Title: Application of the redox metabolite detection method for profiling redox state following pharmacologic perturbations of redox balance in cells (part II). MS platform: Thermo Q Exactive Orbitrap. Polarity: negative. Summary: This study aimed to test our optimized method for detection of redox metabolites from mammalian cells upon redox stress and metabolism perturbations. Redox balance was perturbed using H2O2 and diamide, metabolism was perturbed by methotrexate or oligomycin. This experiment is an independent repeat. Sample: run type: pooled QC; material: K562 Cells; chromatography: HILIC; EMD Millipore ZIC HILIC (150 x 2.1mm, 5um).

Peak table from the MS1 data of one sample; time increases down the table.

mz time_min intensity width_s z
95.935 8.90 7.5e4 17 -
265.148 8.90 3.8e4 11 -
221.988 8.90 2.8e4 11 -
280.207 8.90 2.7e4 6 -
304.955 8.90 2.7e4 6 -
472.064 8.90 2.6e4 15 -
242.052 8.93 1.3e5 6 -
302.959 8.93 1.3e5 12 -
170.997 8.93 1.2e5 32 -
125.900 8.93 1.1e5 15 -
429.152 8.93 7.6e4 27 -
417.189 8.93 7.6e4 26 1
165.027 8.93 6.7e4 9 -
248.973 8.93 6.0e4 4 -
185.118 8.93 5.5e4 9 -
173.082 8.93 5.2e4 9 -
277.033 8.93 5.2e4 17 -
342.899 8.93 5.1e4 9 -
163.074 8.93 5.1e4 19 -
239.881 8.93 4.9e4 13 -
199.098 8.93 4.7e4 13 -
169.087 8.93 4.5e4 13 -
224.962 8.93 4.1e4 12 -
218.033 8.93 4.0e4 9 -
242.176 8.93 4.0e4 7 -
378.086 8.93 3.9e4 15 -
150.002 8.93 3.7e4 35 -
114.056 8.93 3.7e4 15 -
364.053 8.93 3.6e4 13 -
238.109 8.93 3.2e4 24 -
223.134 8.93 3.2e4 7 -
226.991 8.93 3.0e4 10 -
269.088 8.93 2.9e4 4 -
233.988 8.93 2.8e4 7 -
140.984 8.97 1.7e5 13 -
88.004 8.97 1.5e5 50 -
359.120 8.97 1.5e5 14 1
84.009 8.97 1.2e5 87 -
295.043 8.97 1.2e5 14 -
141.017 8.97 1.1e5 17 -
153.017 8.97 1.1e5 17 -
131.035 8.97 8.9e4 26 -
149.046 8.97 8.8e4 17 -
348.107 8.97 8.6e4 10 -
95.014 8.97 8.1e4 32 -
181.029 8.97 7.6e4 13 -
397.018 8.97 7.6e4 5 -
137.987 8.97 7.5e4 32 -
90.028 8.97 7.3e4 9 -
194.991 8.97 5.2e4 15 -
78.959 8.97 5.0e4 11 -
485.203 8.97 4.9e4 9 -
110.025 8.97 4.6e4 28 -
75.045 8.97 4.2e4 41 -
173.046 8.97 4.1e4 28 -
144.030 8.97 3.9e4 15 -
122.025 8.97 3.7e4 9 -
93.019 8.97 3.7e4 13 -
331.093 8.97 3.6e4 13 -
422.231 8.97 3.6e4 34 -
431.168 8.97 3.5e4 9 -
334.072 8.97 3.4e4 11 -
111.020 8.97 3.3e4 15 -
221.155 8.97 2.9e4 9 -
251.165 8.97 2.8e4 9 -
309.174 8.97 2.6e4 4 -
379.070 8.99 1.5e5 19 -
547.169 8.99 8.9e4 21 1
401.076 8.99 3.0e4 7 -
344.896 8.99 2.8e4 9 -
119.035 9.01 2.2e5 35 -
161.009 9.01 1.5e5 35 -
348.026 9.01 1.2e5 10 1
333.077 9.01 9.8e4 27 -
74.994 9.01 6.7e4 183 -
354.076 9.01 6.5e4 24 -
102.020 9.01 6.5e4 46 -
237.883 9.01 5.7e4 17 -
235.031 9.01 4.8e4 6 -
369.028 9.01 4.6e4 8 -
255.019 9.01 4.2e4 9 -
261.059 9.01 4.1e4 7 -
401.058 9.01 3.9e4 12 -
426.969 9.01 3.5e4 9 -
390.144 9.01 3.3e4 13 -
227.104 9.01 3.3e4 16 -
239.035 9.01 3.3e4 9 -
303.020 9.01 3.2e4 6 -
435.079 9.01 2.9e4 13 -
464.992 9.01 2.6e4 26 -
313.061 9.01 2.6e4 11 -
329.013 9.01 2.6e4 9 -
227.065 9.02 9.4e4 7 -
308.036 9.02 8.1e4 6 -
273.008 9.02 5.3e4 6 -
562.037 9.02 3.2e4 9 -
108.013 9.04 2.1e5 9 -
80.965 9.04 2.1e5 65 -
383.048 9.04 1.6e5 23 -
239.065 9.04 1.4e5 6 -
